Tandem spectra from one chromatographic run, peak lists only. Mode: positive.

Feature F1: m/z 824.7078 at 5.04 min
110.0697 30;
120.0802 16;
159.0897 18;
169.1321 20;
183.1493 42;
187.1413 15;
197.1265 25;
211.1441 32;
217.1319 29;
226.1195 100;
226.1509 18;
286.1385 24;
308.1972 24;
323.1665 17;
327.1666 18;
334.1904 20;
487.2621 19;
583.8384 16

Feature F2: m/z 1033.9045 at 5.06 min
110.0732 29;
115.0844 30;
183.1495 55;
198.1239 40;
211.1438 71;
226.1194 100;
227.1219 40;
309.1534 25;
323.1711 39;
339.2014 32;
354.1793 45;
436.2555 55;
452.2846 27;
453.2466 31;
470.2433 29;
507.2269 27;
598.2981 46;
624.3685 26

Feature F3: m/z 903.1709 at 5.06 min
110.0721 9;
115.0869 13;
129.1021 11;
183.1480 39;
198.1246 16;
211.1433 32;
226.1187 100;
226.1530 12;
323.1712 17;
354.1805 13;
440.2467 13;
448.2258 10;
470.2473 10;
507.2323 11;
511.2938 12;
624.3730 14;
640.3735 10;
697.3704 10

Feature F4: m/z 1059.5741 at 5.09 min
169.1304 24;
183.1509 58;
198.1261 22;
211.1450 33;
226.1196 100;
268.1289 41;
286.1409 68;
309.1598 21;
323.1682 26;
354.1744 34;
366.1381 38;
371.2290 28;
381.2101 30;
436.2581 32;
470.2450 33;
511.2905 24;
598.3032 30;
624.3773 26

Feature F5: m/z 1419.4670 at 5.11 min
183.1497 41;
211.1429 27;
226.1184 100;
286.1396 27;
323.1735 32;
327.1680 20;
339.2059 16;
354.1829 15;
388.1638 18;
408.2576 16;
436.2523 38;
470.2415 20;
487.2712 22;
511.2782 19;
598.3018 21;
624.3688 26;
834.5054 16;
862.4711 16

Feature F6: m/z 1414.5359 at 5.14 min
183.1516 19;
198.1225 16;
211.1420 19;
226.1185 100;
227.1203 13;
268.1283 15;
323.1756 16;
341.1810 82;
344.1882 14;
367.2300 15;
436.2505 32;
453.2480 15;
511.2849 14;
533.3021 13;
624.3643 15;
887.4758 16;
1245.6661 22;
1363.7412 16

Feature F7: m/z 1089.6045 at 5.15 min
183.1492 52;
211.1430 42;
226.1182 100;
268.1289 46;
286.1398 54;
323.1732 47;
327.1671 29;
354.1759 26;
371.2312 27;
381.2127 55;
399.2239 45;
436.2538 49;
470.2494 21;
511.2845 28;
598.2996 29;
624.3683 45;
862.4775 23;
1059.6183 21

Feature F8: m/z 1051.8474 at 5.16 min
155.1167 26;
169.1340 26;
183.1490 48;
203.1215 29;
211.1445 48;
226.1191 100;
226.1525 18;
231.1157 18;
309.1573 17;
323.1717 26;
327.1700 19;
354.1761 20;
436.2556 40;
470.2447 20;
511.2885 19;
598.3062 19;
624.3704 28;
697.3668 19

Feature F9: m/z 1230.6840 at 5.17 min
185.0910 18;
197.1260 18;
205.1191 14;
211.1439 33;
226.1181 100;
268.1307 39;
286.1399 39;
323.1728 22;
327.1675 28;
381.2107 18;
399.2218 35;
436.2542 36;
470.2429 17;
511.2827 21;
624.3718 21;
697.3726 20;
1060.6144 16;
1144.6538 14

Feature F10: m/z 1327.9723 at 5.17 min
183.1505 45;
211.1450 41;
226.1188 100;
268.1301 68;
286.1397 53;
323.1705 31;
371.2249 35;
381.2107 60;
399.2247 56;
436.2526 69;
470.2438 32;
507.2231 25;
511.2864 50;
572.3305 25;
624.3702 31;
1059.6139 31;
1060.6027 34;
1143.6403 33

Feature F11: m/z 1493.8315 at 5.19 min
183.1503 23;
226.1182 100;
268.1281 69;
286.1409 40;
309.1563 20;
323.1721 31;
327.1689 21;
339.2011 19;
371.2283 29;
381.2135 39;
399.2220 48;
436.2539 58;
507.2239 22;
511.2864 28;
624.3708 33;
1059.6216 21;
1292.7162 26;
1293.0652 22

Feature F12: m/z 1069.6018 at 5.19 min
183.1493 48;
211.1438 58;
226.1186 100;
226.1518 16;
323.1718 44;
327.1695 20;
339.1992 17;
354.1769 32;
426.2324 20;
436.2567 32;
470.2416 24;
511.2859 29;
598.3030 31;
624.3682 20;
640.8852 17;
663.4060 16;
862.4748 17;
1059.6202 17

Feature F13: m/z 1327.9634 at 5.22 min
183.1479 42;
211.1449 53;
226.1200 100;
257.1256 32;
268.1307 70;
286.1378 46;
323.1708 65;
327.1674 36;
381.2126 78;
399.2237 65;
436.2555 69;
437.2610 30;
511.2910 27;
598.3019 42;
624.3712 40;
1059.6262 27;
1060.6091 31;
1143.6547 40

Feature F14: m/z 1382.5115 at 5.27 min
226.1201 73;
268.1646 46;
410.2400 57;
460.2216 40;
465.2092 34;
473.2397 35;
566.3221 38;
578.2957 36;
584.3157 39;
584.8036 38;
677.3977 38;
682.3677 34;
736.3638 35;
1284.6942 39;
1285.6897 32;
1363.7306 100;
1364.7286 53;
1365.7274 32

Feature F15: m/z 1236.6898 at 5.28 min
211.1439 32;
226.1188 100;
268.1292 29;
286.1422 16;
309.1519 16;
327.1588 15;
341.1826 88;
342.1817 33;
371.2232 14;
381.2221 19;
399.2191 18;
408.2604 14;
436.2548 37;
511.2935 20;
581.2753 15;
719.3981 17;
946.5381 18;
1060.6206 13

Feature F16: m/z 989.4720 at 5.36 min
169.1326 20;
183.1493 25;
205.1192 20;
211.1442 75;
217.1363 16;
226.1193 100;
226.1538 22;
309.1599 16;
323.1724 34;
342.1789 19;
354.1771 20;
436.2577 37;
456.7702 18;
507.2218 25;
511.2877 21;
624.3672 38;
640.3796 34;
862.4741 17

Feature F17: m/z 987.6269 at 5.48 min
183.1487 47;
197.1040 25;
197.1265 22;
211.1479 18;
226.1175 100;
309.1541 21;
323.1689 43;
339.2001 19;
356.1954 17;
436.2558 28;
466.2439 18;
507.2249 27;
583.8406 24;
624.3641 27;
631.3724 18;
640.8792 17;
697.3613 17;
862.4692 17

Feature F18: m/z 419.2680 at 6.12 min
202.9732 3;
211.0996 5;
229.1109 19;
230.1148 4;
247.1220 67;
248.1287 9;
249.1262 2;
265.1314 100;
266.1377 10;
283.1446 10;
288.1585 2;
333.1320 2;
419.2663 5

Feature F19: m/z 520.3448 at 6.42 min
98.1045 8;
98.9834 7;
137.1332 8;
146.9825 11;
151.0076 8;
184.0723 100;
201.9873 7;
258.1053 8;
275.1490 15;
278.9129 8;
293.1647 10;
297.0775 8;
313.2713 10;
314.2715 10;
316.0648 6;
337.2679 14;
415.0323 7;
439.0759 6

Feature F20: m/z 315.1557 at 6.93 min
112.9912 6;
149.0580 4;
173.9962 4;
239.1323 19;
240.1341 10;
253.0833 6;
255.0361 4;
257.1420 18;
269.0835 7;
271.1049 8;
272.1025 4;
275.1525 100;
276.1590 12;
291.1339 4;
293.1621 49;
294.1700 9;
309.1390 5;
315.1527 4

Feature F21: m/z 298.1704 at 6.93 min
95.0905 4;
120.9848 3;
137.1351 4;
172.0609 3;
217.1267 3;
219.2090 4;
239.1287 11;
240.1391 5;
243.1218 3;
257.1411 19;
259.1271 3;
275.1533 100;
276.1553 15;
277.1721 4;
277.1923 6;
278.1585 4;
293.1624 22;
294.1696 8

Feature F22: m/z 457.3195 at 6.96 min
239.1319 14;
257.1415 27;
258.1467 3;
275.1525 100;
276.1548 11;
277.1846 6;
293.1636 41;
294.1667 5;
311.1740 5

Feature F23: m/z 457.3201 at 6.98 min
239.1307 18;
240.1330 2;
257.1432 25;
275.1536 100;
276.1566 16;
277.1861 6;
293.1627 41;
294.1674 5;
311.1763 6

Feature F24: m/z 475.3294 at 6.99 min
183.0356 2;
185.9983 2;
239.1358 4;
242.9297 2;
257.0467 2;
257.1439 13;
258.1437 2;
275.1532 100;
276.1586 14;
293.0816 2;
293.1651 32;
294.1679 7;
311.1632 3;
316.1752 2;
389.0487 3;
429.2910 3;
439.3022 3;
457.3125 3

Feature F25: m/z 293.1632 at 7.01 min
133.1035 5;
149.0945 3;
169.0523 4;
183.0770 4;
183.1767 4;
187.0062 4;
188.9237 5;
196.0576 3;
211.0965 3;
239.1341 16;
239.2314 3;
257.1458 30;
258.1518 7;
275.1527 100;
275.2889 5;
276.1559 17;
278.1900 3;
293.1649 46

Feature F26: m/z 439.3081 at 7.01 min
169.0468 6;
183.1744 5;
186.0829 4;
217.8666 4;
226.0261 4;
239.1342 19;
257.1440 29;
258.1394 4;
275.1532 100;
276.1573 26;
277.1579 5;
293.1647 58;
307.1295 5;
311.1806 8;
316.1754 5;
325.0998 4;
337.1743 5;
343.0972 5

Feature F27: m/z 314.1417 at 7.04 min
95.0508 4;
105.0331 5;
131.0055 6;
141.0708 5;
160.9863 5;
161.0089 5;
185.0266 4;
239.1378 17;
253.0871 5;
257.1426 36;
260.9527 4;
269.0830 6;
271.0990 11;
275.1511 100;
276.1523 14;
277.1852 5;
293.1623 34;
311.1843 5

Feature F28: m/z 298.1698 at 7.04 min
81.0683 6;
119.0831 7;
121.0994 7;
123.1171 9;
150.0587 6;
151.1425 5;
192.9898 5;
193.0820 5;
201.1309 5;
239.1322 12;
240.1445 5;
257.1468 7;
258.1441 10;
275.1548 100;
276.1569 5;
277.1377 5;
278.1857 5;
293.1649 23

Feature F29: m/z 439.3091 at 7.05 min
99.9862 4;
176.9942 6;
194.9981 4;
201.1872 6;
216.9838 6;
239.1295 17;
257.1455 22;
262.2438 4;
274.1438 5;
275.1521 100;
276.1547 12;
293.1640 23;
294.1672 8;
343.1012 4;
348.2295 4;
359.1315 5;
409.0147 4;
419.1707 10

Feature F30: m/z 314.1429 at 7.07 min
91.0565 5;
105.0070 5;
119.0845 6;
121.1016 5;
125.1290 5;
205.0685 7;
213.0883 5;
239.1305 33;
240.1289 6;
255.0949 5;
257.1433 33;
261.1167 5;
275.1534 100;
276.1525 7;
279.1868 7;
293.1655 35;
309.1460 5;
311.1765 5

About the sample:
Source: Homo sapiens
Instrument: maXis
Study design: Untargeted LC-MS/MS metabolomics of human breast milk samples from healthy donors, extracted with methanol-water and run in plates alongside solvent blanks. The deposit is a sample collection without an intervention or group comparison.
Method: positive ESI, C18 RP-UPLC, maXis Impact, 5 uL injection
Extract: methanol-water (4:1)
Material: breast milk
Clinical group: healthy
